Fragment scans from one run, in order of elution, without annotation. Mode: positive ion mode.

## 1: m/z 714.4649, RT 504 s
{714.464, 100}
{117.096, 6}
{175.136, 5}
{477.269, 4}
{157.110, 3}
{651.390, 3}
{535.312, 3}
{389.253, 3}
{361.186, 3}
{186.129, 3}
{419.225, 3}
{709.430, 3}
{447.290, 3}
{233.178, 3}
{505.334, 3}
{593.348, 3}
{103.045, 2}
{255.161, 2}
{87.050, 2}
{205.109, 2}
{131.076, 2}
{652.396, 2}

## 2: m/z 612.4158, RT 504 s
{612.415, 100}
{389.254, 9}
{117.096, 8}
{505.333, 6}
{447.296, 6}
{563.377, 5}
{313.201, 4}
{175.137, 4}
{99.085, 3}
{331.213, 3}
{89.063, 2}
{233.177, 2}
{371.238, 2}
{390.255, 2}
{448.296, 2}
{429.284, 1}
{81.038, 1}
{506.342, 1}
{556.709, 1}
{593.378, 1}
{186.128, 1}
{583.334, 1}

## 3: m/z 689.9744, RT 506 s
{175.135, 100}
{117.096, 79}
{233.177, 52}
{103.043, 47}
{491.285, 46}
{433.241, 43}
{99.086, 41}
{133.090, 40}
{686.465, 37}
{115.079, 36}
{549.329, 35}
{157.126, 35}
{157.108, 33}
{87.048, 31}
{665.415, 30}
{447.300, 28}
{607.367, 27}
{108.091, 26}
{663.447, 25}
{505.334, 23}
{89.065, 22}
{375.199, 20}

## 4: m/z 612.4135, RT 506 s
{612.414, 100}
{175.137, 11}
{117.096, 10}
{389.249, 9}
{447.295, 8}
{505.335, 7}
{563.380, 6}
{331.211, 4}
{157.125, 4}
{448.297, 4}
{369.355, 4}
{370.353, 4}
{186.128, 3}
{157.106, 3}
{313.197, 3}
{133.091, 3}
{99.084, 3}
{564.353, 3}
{233.174, 3}
{390.259, 3}
{506.309, 2}
{144.082, 2}

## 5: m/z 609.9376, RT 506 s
{369.354, 100}
{370.356, 24}
{135.120, 17}
{189.166, 15}
{149.136, 14}
{109.106, 13}
{205.198, 13}
{285.261, 13}
{203.184, 12}
{257.228, 11}
{217.198, 11}
{243.213, 10}
{175.149, 9}
{123.120, 9}
{179.183, 9}
{177.168, 8}
{137.136, 8}
{95.091, 8}
{117.095, 8}
{191.182, 8}
{259.243, 8}
{163.153, 8}

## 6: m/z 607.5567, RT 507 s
{369.353, 100}
{370.359, 34}
{149.136, 17}
{189.166, 17}
{135.121, 15}
{257.230, 15}
{163.151, 14}
{243.212, 13}
{191.183, 12}
{123.121, 12}
{175.151, 11}
{137.138, 11}
{217.198, 11}
{203.183, 11}
{285.259, 10}
{371.361, 10}
{177.167, 10}
{109.106, 10}
{205.198, 10}
{117.095, 9}
{259.247, 9}
{447.293, 8}

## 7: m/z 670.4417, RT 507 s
{670.440, 100}
{175.137, 7}
{117.096, 6}
{447.258, 3}
{186.126, 3}
{447.292, 3}
{389.220, 3}
{505.303, 3}
{641.438, 3}
{621.385, 3}
{389.250, 3}
{115.081, 2}
{99.084, 2}
{117.059, 2}
{331.178, 2}
{331.208, 2}
{133.090, 2}
{313.203, 2}
{233.177, 2}
{641.942, 2}
{622.383, 2}
{563.347, 1}

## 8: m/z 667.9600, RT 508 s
{117.095, 100}
{175.138, 90}
{665.105, 77}
{665.432, 59}
{664.766, 52}
{389.253, 52}
{389.221, 48}
{233.179, 47}
{447.260, 44}
{157.128, 39}
{641.437, 38}
{117.059, 38}
{563.341, 34}
{505.303, 32}
{621.382, 31}
{641.935, 29}
{313.200, 27}
{186.125, 26}
{447.295, 26}
{664.461, 25}
{99.084, 24}
{175.100, 20}

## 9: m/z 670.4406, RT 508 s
{670.440, 100}
{117.095, 5}
{175.137, 5}
{389.251, 4}
{447.266, 4}
{505.302, 4}
{641.941, 3}
{157.109, 3}
{389.221, 3}
{641.430, 3}
{313.201, 3}
{563.341, 3}
{117.059, 2}
{99.085, 2}
{233.179, 2}
{621.385, 2}
{175.100, 2}
{564.348, 2}
{331.214, 2}
{642.441, 2}
{371.242, 1}
{81.037, 1}

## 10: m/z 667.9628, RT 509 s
{665.098, 100}
{664.767, 82}
{175.136, 67}
{117.095, 65}
{665.435, 47}
{665.768, 40}
{641.438, 33}
{563.339, 29}
{389.255, 27}
{505.305, 27}
{389.215, 26}
{186.128, 26}
{664.447, 25}
{233.179, 25}
{157.126, 21}
{447.292, 21}
{621.384, 19}
{115.080, 19}
{447.256, 19}
{563.380, 19}
{117.059, 18}
{641.942, 18}

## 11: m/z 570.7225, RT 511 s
{567.341, 100}
{447.296, 83}
{389.243, 75}
{117.097, 71}
{313.199, 66}
{175.137, 54}
{115.079, 52}
{505.336, 49}
{89.065, 48}
{371.243, 46}
{331.212, 43}
{157.106, 41}
{451.247, 37}
{393.205, 36}
{469.296, 36}
{390.252, 35}
{527.334, 33}
{99.085, 32}
{81.076, 31}

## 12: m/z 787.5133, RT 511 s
{787.514, 100}
{117.096, 14}
{175.137, 11}
{186.127, 7}
{389.252, 7}
{157.109, 6}
{233.176, 5}
{447.296, 5}
{157.125, 4}
{313.200, 4}
{739.437, 4}
{681.402, 4}
{505.336, 4}
{99.086, 4}
{87.049, 3}
{623.360, 3}
{563.374, 3}
{391.197, 3}
{449.235, 3}
{507.280, 3}
{215.150, 3}
{565.325, 3}

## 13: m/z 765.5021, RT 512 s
{765.500, 100}
{117.096, 9}
{175.136, 6}
{157.107, 5}
{233.177, 5}
{186.128, 4}
{447.293, 4}
{389.252, 4}
{579.333, 4}
{753.463, 3}
{521.296, 3}
{463.253, 3}
{87.050, 3}
{695.426, 3}
{505.340, 3}
{157.123, 3}
{637.382, 3}
{313.202, 3}
{103.043, 2}
{99.084, 2}
{215.147, 2}
{371.243, 2}

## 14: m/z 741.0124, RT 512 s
{175.136, 100}
{117.095, 85}
{233.178, 45}
{709.435, 44}
{103.044, 42}
{157.126, 42}
{389.254, 39}
{157.107, 38}
{447.294, 38}
{108.090, 37}
{505.337, 31}
{186.128, 30}
{99.086, 29}
{535.309, 29}
{477.270, 28}
{115.080, 27}
{361.184, 26}
{737.503, 26}
{621.417, 24}
{147.069, 24}
{419.224, 23}
{563.378, 23}

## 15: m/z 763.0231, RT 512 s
{117.094, 100}
{175.136, 68}
{186.128, 55}
{157.126, 45}
{389.250, 44}
{759.509, 43}
{233.177, 43}
{637.381, 41}
{115.080, 36}
{157.107, 36}
{87.048, 35}
{447.292, 34}
{695.420, 33}
{753.461, 30}
{108.090, 30}
{99.086, 29}
{405.209, 25}
{163.100, 24}
{505.334, 24}
{103.044, 23}
{255.159, 23}
{463.255, 23}

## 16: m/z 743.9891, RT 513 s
{743.987, 100}
{117.095, 11}
{175.136, 8}
{389.254, 6}
{447.296, 6}
{233.176, 6}
{709.435, 5}
{651.397, 5}
{186.128, 4}
{157.107, 4}
{361.183, 4}
{419.227, 4}
{477.268, 4}
{535.312, 4}
{593.352, 4}
{115.080, 3}
{505.338, 3}
{99.085, 3}
{563.376, 3}
{157.126, 3}
{313.202, 3}
{255.161, 3}

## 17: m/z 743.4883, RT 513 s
{743.488, 100}
{117.096, 7}
{175.137, 5}
{389.253, 5}
{186.128, 5}
{709.439, 4}
{233.178, 4}
{157.108, 4}
{103.044, 4}
{447.294, 4}
{651.396, 3}
{419.229, 3}
{535.313, 3}
{99.085, 3}
{477.268, 3}
{593.352, 3}
{361.187, 2}
{157.124, 2}
{331.209, 2}
{313.202, 2}
{244.171, 2}
{87.050, 2}

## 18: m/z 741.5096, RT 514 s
{117.096, 100}
{175.137, 87}
{233.178, 51}
{389.254, 45}
{447.293, 45}
{709.436, 43}
{419.229, 38}
{99.085, 35}
{157.126, 35}
{651.400, 34}
{186.127, 33}
{593.355, 29}
{313.205, 27}
{505.335, 26}
{103.043, 25}
{361.186, 23}
{535.307, 23}
{215.147, 23}
{115.079, 22}
{737.500, 22}
{371.240, 22}
{87.050, 21}

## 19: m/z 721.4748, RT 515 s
{721.473, 100}
{117.096, 6}
{433.242, 4}
{175.137, 4}
{549.326, 3}
{233.177, 3}
{447.294, 3}
{103.044, 3}
{665.406, 3}
{186.128, 3}
{389.253, 3}
{99.085, 3}
{157.126, 3}
{491.287, 3}
{505.337, 3}
{607.363, 2}
{157.107, 2}
{375.203, 2}
{133.090, 2}
{313.199, 2}
{563.379, 2}
{331.213, 1}

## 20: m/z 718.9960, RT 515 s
{117.095, 100}
{175.138, 64}
{665.408, 49}
{233.176, 46}
{549.328, 42}
{186.128, 41}
{389.252, 33}
{108.090, 32}
{157.126, 31}
{607.372, 29}
{491.281, 28}
{331.214, 27}
{505.337, 26}
{103.043, 25}
{447.294, 24}
{433.245, 24}
{692.470, 23}
{99.085, 22}
{115.079, 22}
{375.199, 20}
{313.201, 18}
{563.378, 17}

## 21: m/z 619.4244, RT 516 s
{117.097, 100}
{133.091, 74}
{233.178, 72}
{175.141, 52}
{87.051, 50}
{177.118, 49}
{505.333, 47}
{389.256, 44}
{447.294, 41}
{481.271, 35}
{118.097, 35}
{115.078, 33}
{429.288, 33}
{540.010, 32}
{108.091, 32}
{331.214, 30}
{371.239, 30}
{617.483, 30}
{597.338, 29}
{375.192, 28}
{539.306, 28}
{144.081, 27}

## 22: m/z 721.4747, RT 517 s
{721.473, 100}
{117.094, 8}
{175.137, 5}
{389.249, 4}
{607.366, 3}
{115.079, 3}
{103.045, 3}
{549.326, 3}
{447.291, 3}
{665.406, 3}
{433.241, 2}
{505.337, 2}
{157.126, 2}
{186.128, 2}
{99.086, 2}
{233.176, 2}
{331.210, 2}
{87.048, 2}
{133.089, 2}
{161.084, 2}
{157.109, 2}
{692.484, 2}

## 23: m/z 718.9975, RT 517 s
{175.137, 100}
{117.096, 88}
{715.487, 56}
{433.242, 37}
{665.406, 34}
{233.180, 32}
{375.199, 30}
{331.208, 29}
{115.080, 28}
{491.288, 27}
{389.255, 26}
{99.085, 24}
{157.123, 24}
{447.297, 24}
{103.044, 24}
{549.324, 23}
{607.371, 23}
{108.089, 22}
{371.244, 20}
{715.990, 19}
{692.978, 18}
{87.048, 18}

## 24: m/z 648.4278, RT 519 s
{648.426, 100}
{612.416, 35}
{645.414, 31}
{645.082, 23}
{612.922, 23}
{175.137, 14}
{117.096, 12}
{403.232, 11}
{613.418, 11}
{447.293, 10}
{131.076, 8}
{389.252, 8}
{313.201, 8}
{644.734, 6}
{99.086, 5}
{590.732, 5}
{645.746, 5}
{331.209, 5}
{157.105, 5}
{233.179, 4}
{505.337, 4}
{563.383, 4}

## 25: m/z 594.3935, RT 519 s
{591.387, 100}
{591.721, 85}
{592.058, 58}
{592.388, 29}
{117.095, 10}
{389.253, 9}
{592.725, 9}
{175.137, 6}
{437.231, 6}
{505.332, 5}
{233.178, 5}
{447.293, 5}
{133.089, 5}
{349.182, 5}
{115.078, 4}
{87.050, 4}
{279.230, 4}
{99.085, 4}
{407.192, 4}
{553.314, 4}
{591.979, 4}
{495.277, 4}

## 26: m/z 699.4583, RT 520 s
{699.460, 100}
{117.095, 5}
{175.136, 4}
{389.250, 3}
{621.380, 3}
{670.459, 3}
{563.346, 3}
{447.260, 3}
{505.302, 3}
{447.292, 3}
{389.217, 3}
{679.425, 3}
{157.126, 3}
{331.210, 3}
{117.060, 2}
{233.177, 2}
{505.332, 2}
{99.086, 2}
{115.080, 2}
{186.126, 2}
{255.159, 2}
{670.964, 2}

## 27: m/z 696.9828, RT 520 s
{117.095, 100}
{175.137, 60}
{670.461, 42}
{117.059, 36}
{233.177, 36}
{157.127, 33}
{389.256, 33}
{389.212, 30}
{313.200, 29}
{505.331, 29}
{99.085, 28}
{447.291, 28}
{447.255, 27}
{115.078, 25}
{621.387, 25}
{186.128, 23}
{133.090, 21}
{87.049, 21}
{563.342, 20}
{693.464, 20}
{564.349, 17}
{679.423, 17}

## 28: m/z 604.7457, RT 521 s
{117.095, 100}
{389.252, 98}
{447.290, 68}
{505.335, 60}
{175.134, 51}
{495.281, 38}
{133.090, 37}
{437.236, 34}
{331.214, 32}
{563.374, 32}
{404.244, 31}
{313.204, 30}
{99.085, 30}
{553.313, 25}
{89.065, 23}
{602.057, 22}
{144.084, 22}
{371.239, 20}
{549.360, 19}
{197.121, 18}
{601.391, 18}
{115.081, 18}

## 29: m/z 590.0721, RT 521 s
{389.251, 100}
{117.096, 80}
{447.293, 76}
{505.337, 71}
{175.137, 68}
{563.374, 67}
{133.092, 48}
{115.082, 46}
{567.337, 46}
{331.212, 43}
{587.547, 42}
{448.299, 39}
{313.199, 38}
{393.206, 35}
{451.252, 35}
{371.244, 32}
{588.376, 32}
{469.286, 31}
{498.312, 30}
{568.335, 28}
{390.254, 28}
{255.159, 28}

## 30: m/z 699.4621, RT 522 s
{699.462, 100}
{117.096, 7}
{389.254, 5}
{621.384, 5}
{175.137, 5}
{157.126, 4}
{563.339, 4}
{389.216, 3}
{447.295, 3}
{679.427, 3}
{447.256, 3}
{670.453, 3}
{186.126, 3}
{505.307, 2}
{313.202, 2}
{115.080, 2}
{313.168, 2}
{331.176, 2}
{233.177, 2}
{117.061, 2}
{133.089, 2}
{306.283, 2}

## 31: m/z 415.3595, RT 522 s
{151.079, 100}
{191.111, 23}
{152.082, 11}
{177.094, 6}
{205.127, 5}
{123.085, 5}
{165.095, 4}
{135.086, 3}
{192.109, 3}
{176.085, 3}
{235.098, 2}
{206.131, 2}

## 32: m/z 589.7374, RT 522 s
{117.096, 100}
{505.335, 81}
{175.137, 68}
{447.292, 55}
{371.242, 51}
{331.215, 49}
{313.200, 44}
{567.337, 42}
{89.066, 39}
{133.090, 37}
{389.254, 36}
{393.205, 36}
{563.379, 34}
{586.385, 34}
{115.080, 29}
{177.117, 29}
{157.107, 27}
{585.365, 27}
{411.753, 26}
{429.282, 26}
{233.177, 25}
{157.126, 25}

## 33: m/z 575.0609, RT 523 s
{117.096, 100}
{389.254, 60}
{175.136, 50}
{447.292, 43}
{331.214, 41}
{349.181, 39}
{233.180, 39}
{313.201, 39}
{505.333, 37}
{476.293, 32}
{407.229, 29}
{115.079, 25}
{523.313, 24}
{563.374, 23}
{506.341, 21}
{157.125, 19}
{465.274, 19}
{505.816, 19}
{99.085, 18}
{177.118, 18}
{573.360, 18}
{133.092, 17}

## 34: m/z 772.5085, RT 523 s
{772.508, 100}
{117.095, 8}
{175.137, 7}
{389.250, 4}
{233.178, 4}
{99.085, 4}
{593.353, 4}
{709.437, 4}
{477.267, 4}
{419.227, 3}
{505.333, 3}
{186.127, 3}
{447.293, 3}
{563.375, 3}
{157.107, 3}
{767.475, 3}
{361.185, 3}
{651.392, 3}
{157.126, 3}
{313.202, 3}
{535.311, 2}
{87.049, 2}

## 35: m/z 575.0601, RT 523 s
{117.096, 100}
{389.250, 71}
{447.291, 66}
{505.335, 59}
{175.136, 55}
{331.212, 51}
{313.200, 46}
{133.092, 44}
{571.702, 32}
{563.381, 31}
{87.050, 30}
{476.299, 27}
{523.307, 27}
{349.178, 26}
{360.216, 25}
{448.299, 24}
{407.227, 23}
{390.255, 22}
{144.080, 21}
{371.238, 20}
{99.086, 20}
{177.115, 19}

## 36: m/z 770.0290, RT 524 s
{117.095, 100}
{175.137, 75}
{233.177, 45}
{186.128, 41}
{447.296, 35}
{157.124, 31}
{709.435, 27}
{767.477, 26}
{419.227, 25}
{389.251, 25}
{103.044, 25}
{505.336, 25}
{205.112, 24}
{99.085, 23}
{651.398, 22}
{593.350, 19}
{535.309, 18}
{215.147, 17}
{563.381, 17}
{115.079, 17}
{477.271, 16}
{361.190, 15}

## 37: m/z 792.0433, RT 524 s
{117.096, 100}
{175.136, 76}
{788.540, 60}
{157.126, 49}
{233.177, 47}
{157.107, 46}
{789.036, 42}
{186.127, 36}
{389.252, 35}
{695.415, 35}
{103.044, 35}
{463.252, 30}
{99.085, 30}
{753.455, 29}
{788.034, 28}
{579.335, 25}
{505.330, 23}
{115.081, 22}
{637.372, 20}
{521.287, 20}
{347.171, 19}
{754.470, 19}

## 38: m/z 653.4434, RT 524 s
{117.095, 100}
{133.089, 82}
{175.136, 53}
{447.294, 44}
{99.084, 40}
{650.423, 39}
{233.177, 38}
{89.065, 34}
{595.403, 28}
{596.060, 28}
{389.256, 25}
{477.300, 25}
{177.115, 24}
{535.342, 24}
{463.285, 23}
{595.734, 23}
{621.426, 23}
{505.340, 22}
{157.125, 22}
{651.437, 22}
{173.101, 21}
{563.383, 21}

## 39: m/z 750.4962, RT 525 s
{750.494, 100}
{748.154, 10}
{747.818, 9}
{747.486, 8}
{117.095, 8}
{175.137, 4}
{233.177, 4}
{186.128, 4}
{433.241, 4}
{491.285, 4}
{665.410, 3}
{447.292, 3}
{723.454, 3}
{748.484, 3}
{607.369, 3}
{389.252, 3}
{505.334, 3}
{157.127, 3}
{375.199, 3}
{549.324, 3}
{157.106, 3}
{99.086, 2}

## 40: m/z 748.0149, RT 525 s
{745.183, 100}
{744.843, 83}
{175.136, 70}
{745.513, 68}
{117.095, 64}
{233.177, 42}
{665.407, 36}
{745.848, 36}
{389.250, 35}
{157.125, 34}
{607.364, 26}
{186.127, 24}
{103.043, 24}
{99.085, 23}
{331.212, 22}
{549.329, 22}
{505.338, 21}
{723.454, 21}
{87.050, 20}
{433.244, 20}
{447.291, 20}
{115.080, 19}

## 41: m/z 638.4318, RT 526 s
{117.095, 100}
{175.137, 82}
{133.090, 55}
{389.254, 48}
{177.117, 44}
{115.080, 39}
{157.128, 38}
{505.335, 36}
{233.176, 32}
{447.292, 32}
{349.184, 27}
{549.358, 26}
{635.748, 25}
{89.065, 24}
{635.421, 24}
{87.048, 22}
{405.248, 20}
{621.414, 20}
{188.108, 20}
{625.378, 20}
{331.208, 19}
{186.128, 19}

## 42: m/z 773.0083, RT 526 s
{773.009, 100}
{175.137, 8}
{117.095, 8}
{389.249, 6}
{186.129, 5}
{157.125, 5}
{505.337, 4}
{447.294, 4}
{233.178, 4}
{651.395, 4}
{99.085, 4}
{535.305, 4}
{709.438, 4}
{115.080, 4}
{593.352, 4}
{419.225, 3}
{477.265, 3}
{767.476, 3}
{621.415, 3}
{771.497, 3}
{371.242, 3}
{157.110, 3}

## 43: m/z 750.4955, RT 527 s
{750.495, 100}
{747.820, 12}
{117.095, 9}
{747.486, 8}
{748.153, 8}
{175.137, 6}
{389.257, 5}
{186.127, 4}
{157.107, 4}
{748.490, 4}
{491.286, 3}
{665.409, 3}
{103.043, 3}
{433.245, 2}
{233.177, 2}
{505.335, 2}
{723.446, 2}
{549.328, 2}
{447.297, 2}
{331.207, 2}
{375.202, 2}
{748.827, 2}

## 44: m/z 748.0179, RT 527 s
{745.182, 100}
{744.846, 88}
{745.516, 68}
{117.094, 42}
{745.848, 34}
{175.137, 31}
{103.044, 26}
{233.179, 24}
{115.080, 22}
{447.294, 21}
{389.253, 20}
{186.128, 19}
{665.408, 18}
{157.126, 18}
{723.447, 18}
{744.498, 17}
{433.241, 15}
{505.334, 12}
{688.457, 12}
{549.325, 11}
{313.204, 11}
{371.240, 11}

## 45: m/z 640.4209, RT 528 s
{640.420, 100}
{117.096, 18}
{389.255, 12}
{505.335, 11}
{447.293, 10}
{175.138, 8}
{133.090, 7}
{331.210, 6}
{563.381, 6}
{481.258, 5}
{621.417, 5}
{597.351, 5}
{600.375, 5}
{539.304, 5}
{99.085, 4}
{637.392, 4}
{233.178, 4}
{513.309, 4}
{371.246, 4}
{629.406, 4}
{89.065, 4}
{313.201, 4}

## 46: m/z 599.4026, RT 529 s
{596.395, 100}
{596.729, 76}
{596.056, 75}
{117.094, 49}
{447.293, 32}
{389.254, 32}
{597.065, 25}
{175.136, 23}
{505.335, 21}
{597.396, 21}
{563.377, 20}
{454.271, 16}
{371.243, 16}
{313.205, 16}
{233.174, 14}
{595.336, 14}
{421.206, 14}
{479.250, 14}
{331.215, 14}
{115.081, 13}
{87.050, 13}
{103.043, 11}

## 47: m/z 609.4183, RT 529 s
{117.095, 100}
{389.254, 79}
{133.090, 50}
{505.331, 40}
{115.078, 40}
{391.233, 40}
{447.299, 39}
{99.085, 33}
{233.174, 32}
{175.138, 29}
{157.126, 29}
{177.116, 28}
{437.233, 27}
{353.201, 27}
{313.203, 26}
{371.238, 24}
{606.058, 22}
{447.264, 20}
{567.333, 20}
{89.065, 19}
{393.210, 19}
{607.410, 18}

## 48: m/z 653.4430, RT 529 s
{117.096, 100}
{650.091, 95}
{650.417, 54}
{389.253, 49}
{175.136, 49}
{505.331, 49}
{649.754, 44}
{99.084, 42}
{447.298, 42}
{641.370, 36}
{115.079, 35}
{233.181, 35}
{133.092, 34}
{583.331, 33}
{89.065, 30}
{650.751, 26}
{506.341, 23}
{564.366, 22}
{448.296, 21}
{108.091, 20}
{81.074, 18}
{507.323, 18}

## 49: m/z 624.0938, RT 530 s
{622.030, 100}
{117.096, 70}
{505.334, 68}
{447.298, 65}
{389.253, 57}
{621.422, 53}
{563.379, 53}
{611.361, 53}
{175.137, 49}
{313.199, 45}
{115.080, 35}
{437.238, 32}
{99.085, 25}
{491.306, 23}
{177.114, 23}
{549.347, 23}
{448.299, 22}
{233.177, 22}
{462.286, 22}
{495.282, 21}
{578.372, 20}
{157.125, 19}

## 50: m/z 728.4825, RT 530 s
{728.482, 100}
{117.096, 7}
{389.254, 5}
{175.138, 5}
{447.286, 5}
{447.259, 4}
{505.331, 4}
{679.426, 4}
{621.385, 4}
{157.126, 4}
{389.218, 3}
{563.344, 3}
{186.127, 3}
{87.049, 3}
{99.085, 3}
{233.180, 3}
{157.106, 2}
{699.476, 2}
{117.059, 2}
{115.080, 2}
{703.798, 2}
{133.089, 2}

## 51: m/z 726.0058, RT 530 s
{117.095, 100}
{175.137, 81}
{447.296, 49}
{233.178, 46}
{447.258, 42}
{389.255, 39}
{157.124, 35}
{117.059, 34}
{679.426, 28}
{108.090, 28}
{505.302, 28}
{699.479, 28}
{157.109, 27}
{505.327, 26}
{563.339, 22}
{621.381, 22}
{389.216, 20}
{99.084, 20}
{563.378, 20}
{115.079, 18}
{186.128, 16}
{215.148, 16}

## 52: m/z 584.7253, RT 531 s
{581.719, 100}
{581.384, 93}
{582.375, 89}
{582.052, 79}
{582.869, 72}
{299.142, 58}
{389.255, 39}
{447.291, 26}
{377.181, 25}
{117.095, 24}
{563.375, 21}
{331.214, 21}
{87.050, 19}
{448.299, 19}
{371.245, 19}
{313.199, 19}
{175.140, 17}
{493.265, 15}
{435.227, 15}
{157.128, 15}
{582.727, 15}
{99.085, 15}

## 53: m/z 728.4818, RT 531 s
{728.483, 100}
{117.096, 7}
{447.295, 6}
{175.138, 5}
{447.259, 4}
{389.254, 4}
{621.390, 4}
{505.339, 3}
{157.126, 3}
{389.220, 3}
{233.176, 3}
{563.344, 3}
{99.086, 3}
{699.476, 3}
{505.301, 3}
{117.058, 2}
{157.108, 2}
{313.201, 2}
{87.050, 2}
{186.126, 2}
{679.439, 2}
{115.079, 2}

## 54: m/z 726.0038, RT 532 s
{117.096, 100}
{175.136, 83}
{447.292, 58}
{389.254, 54}
{233.178, 48}
{722.493, 48}
{447.257, 44}
{115.081, 36}
{389.215, 36}
{99.086, 36}
{117.060, 36}
{679.423, 35}
{505.328, 34}
{157.128, 31}
{157.106, 28}
{722.995, 27}
{699.985, 24}
{621.389, 23}
{563.373, 21}
{331.213, 21}
{108.094, 21}
{87.050, 20}

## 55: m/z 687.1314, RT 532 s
{117.095, 100}
{133.090, 83}
{89.065, 61}
{115.079, 47}
{177.117, 46}
{233.181, 43}
{683.431, 43}
{175.137, 40}
{87.049, 39}
{157.128, 38}
{349.190, 36}
{681.444, 32}
{629.420, 32}
{99.086, 32}
{653.416, 31}
{684.446, 30}
{166.096, 28}
{393.211, 28}
{447.298, 28}
{537.325, 26}
{629.761, 26}
{685.421, 24}

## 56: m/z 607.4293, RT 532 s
{389.254, 100}
{117.095, 93}
{605.395, 78}
{175.137, 66}
{505.338, 65}
{447.295, 63}
{605.726, 55}
{393.208, 52}
{133.089, 44}
{563.380, 42}
{233.179, 35}
{331.212, 33}
{177.116, 31}
{567.334, 29}
{440.271, 29}
{371.241, 28}
{87.050, 27}
{115.081, 24}
{157.124, 24}
{313.203, 24}
{144.080, 22}
{527.331, 21}

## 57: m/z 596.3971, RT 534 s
{596.394, 100}
{447.291, 21}
{505.331, 15}
{389.250, 15}
{117.095, 14}
{563.373, 13}
{175.136, 12}
{581.354, 10}
{133.091, 7}
{313.199, 7}
{233.180, 6}
{371.241, 6}
{465.267, 6}
{331.213, 5}
{157.126, 5}
{255.161, 5}
{390.252, 5}
{99.084, 5}
{407.229, 5}
{523.308, 5}
{157.106, 4}
{349.178, 4}

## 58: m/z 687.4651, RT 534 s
{117.096, 100}
{175.138, 65}
{133.089, 58}
{157.126, 41}
{99.085, 34}
{144.082, 33}
{233.179, 31}
{89.065, 30}
{505.332, 29}
{630.091, 29}
{389.250, 28}
{629.419, 27}
{447.298, 25}
{563.371, 25}
{177.115, 25}
{629.751, 23}
{371.244, 21}
{87.047, 20}
{630.432, 17}
{684.452, 16}
{593.382, 16}
{535.345, 16}

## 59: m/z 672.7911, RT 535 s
{670.456, 100}
{670.960, 77}
{669.448, 26}
{669.949, 23}
{117.096, 22}
{133.090, 20}
{175.137, 13}
{177.118, 12}
{157.124, 11}
{505.331, 9}
{233.178, 9}
{89.065, 8}
{99.086, 8}
{447.290, 8}
{87.047, 7}
{651.434, 7}
{115.079, 7}
{623.396, 6}
{405.240, 6}
{221.143, 6}
{615.084, 5}
{564.379, 5}

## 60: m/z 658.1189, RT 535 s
{117.095, 100}
{133.090, 74}
{175.135, 52}
{505.333, 43}
{389.253, 39}
{144.081, 39}
{177.116, 36}
{89.064, 36}
{655.095, 34}
{115.079, 32}
{157.126, 32}
{447.291, 31}
{651.422, 27}
{377.214, 22}
{625.376, 21}
{99.086, 21}
{493.297, 21}
{361.221, 21}
{654.764, 21}
{563.372, 21}
{535.343, 18}
{449.273, 18}

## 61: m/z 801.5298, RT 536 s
{801.529, 100}
{117.095, 8}
{175.136, 7}
{767.474, 5}
{447.296, 5}
{389.252, 5}
{157.126, 4}
{505.334, 4}
{233.177, 4}
{186.127, 4}
{419.232, 4}
{651.394, 4}
{99.085, 4}
{535.307, 3}
{115.078, 3}
{157.111, 3}
{593.350, 3}
{361.185, 3}
{103.045, 3}
{709.438, 3}
{621.415, 3}
{477.267, 3}

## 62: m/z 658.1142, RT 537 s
{117.095, 100}
{175.138, 62}
{133.090, 47}
{505.334, 47}
{447.296, 44}
{655.422, 44}
{89.064, 43}
{115.081, 43}
{233.177, 41}
{563.376, 39}
{157.126, 35}
{389.250, 35}
{177.115, 34}
{621.415, 30}
{331.204, 29}
{477.303, 28}
{166.094, 28}
{87.047, 27}
{157.110, 23}
{656.398, 23}
{99.084, 22}
{144.079, 21}

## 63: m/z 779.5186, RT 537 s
{779.515, 100}
{117.095, 11}
{175.137, 8}
{389.252, 5}
{447.295, 5}
{186.128, 4}
{157.124, 4}
{433.240, 3}
{505.337, 3}
{723.451, 3}
{99.085, 3}
{313.198, 3}
{233.179, 3}
{563.376, 3}
{607.367, 3}
{491.283, 3}
{103.044, 3}
{665.411, 3}
{115.080, 2}
{375.199, 2}
{87.050, 2}
{549.329, 2}

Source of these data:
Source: Mus musculus
Acquired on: impact
This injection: treatment: Trypanosoma cruzi infection (CL+Luc); infection phase: post; latitude and longitude as deposited: 32.84 N, 117.26 W; method: LC-MS C18 positive ESI, maXis Impact; health: Chagas disease (infected); material: feces; time: day 64 post-infection; extract: 50% methanol
